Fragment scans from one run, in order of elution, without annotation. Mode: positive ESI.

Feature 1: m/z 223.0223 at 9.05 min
high [>50%]: 221.0208
mid [15-50%]: 111.0143

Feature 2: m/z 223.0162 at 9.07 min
high [>50%]: 221.0208 / 223.0165
mid [15-50%]: 111.0143
low [<15%]: 112.0175 / 113.0101

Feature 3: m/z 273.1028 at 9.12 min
high [>50%]: 273.1027
low [<15%]: 255.0912

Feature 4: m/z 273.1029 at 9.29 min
high [>50%]: 273.1028
low [<15%]: 245.1077

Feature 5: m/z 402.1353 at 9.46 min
high [>50%]: 402.1348
low [<15%]: 59.0614 / 80.0219 / 83.9482 / 89.0083 / 130.0656 / 137.0589 / 146.0604 / 170.2032 / 202.2172 / 209.1863 / 244.8112 / 258.2542 / 291.8640 / 292.0082 / 316.0256 / 400.1441

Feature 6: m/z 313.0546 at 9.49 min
high [>50%]: 313.0548
low [<15%]: 186.0667 / 209.1179 / 210.1212 / 219.0573 / 237.1128 / 238.1158 / 253.0184 / 254.0219 / 255.0154 / 273.1026 / 297.1140

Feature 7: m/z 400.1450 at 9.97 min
high [>50%]: 400.1449
low [<15%]: 59.0615 / 86.0185 / 110.0203 / 157.0332 / 235.0727 / 255.0918 / 259.9388 / 273.1028 / 285.7726 / 309.0745 / 372.1503

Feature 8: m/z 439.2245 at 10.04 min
high [>50%]: 286.1218 / 311.1296
mid [15-50%]: 287.1265 / 312.1332
low [<15%]: 270.1033

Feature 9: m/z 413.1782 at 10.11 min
high [>50%]: 59.0614 / 355.1252
mid [15-50%]: 119.0860 / 356.1288
low [<15%]: 270.1041 / 271.1107 / 287.1295

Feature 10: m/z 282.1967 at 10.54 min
high [>50%]: 282.1971
low [<15%]: 143.0609 / 280.0973

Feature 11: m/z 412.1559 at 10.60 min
high [>50%]: 269.0952 / 384.1502
mid [15-50%]: 270.0996 / 412.1557
low [<15%]: 255.0920 / 256.0995 / 271.1102 / 385.1535

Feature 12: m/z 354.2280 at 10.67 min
high [>50%]: 85.0293 / 221.1178
low [<15%]: 57.0709 / 86.0326 / 161.0964 / 175.1121 / 203.1072 / 222.1211

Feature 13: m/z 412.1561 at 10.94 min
high [>50%]: 384.1500
mid [15-50%]: 385.1533
low [<15%]: 255.0920 / 412.1562

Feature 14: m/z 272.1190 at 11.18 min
high [>50%]: 272.1187
low [<15%]: 270.1032

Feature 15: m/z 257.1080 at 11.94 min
high [>50%]: 257.1078
mid [15-50%]: 256.3004
low [<15%]: 257.3036

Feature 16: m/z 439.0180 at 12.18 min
high [>50%]: 297.0401 / 328.0038 / 329.0116
mid [15-50%]: 265.0674 / 296.0319 / 439.0180
low [<15%]: 264.0591 / 297.0570 / 298.0423 / 329.9989 / 330.0163 / 331.0072

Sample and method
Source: Homo sapiens
Instrument: Q Exactive
Treatment: untreated
Time: 1 h
Material: cultured cells
Data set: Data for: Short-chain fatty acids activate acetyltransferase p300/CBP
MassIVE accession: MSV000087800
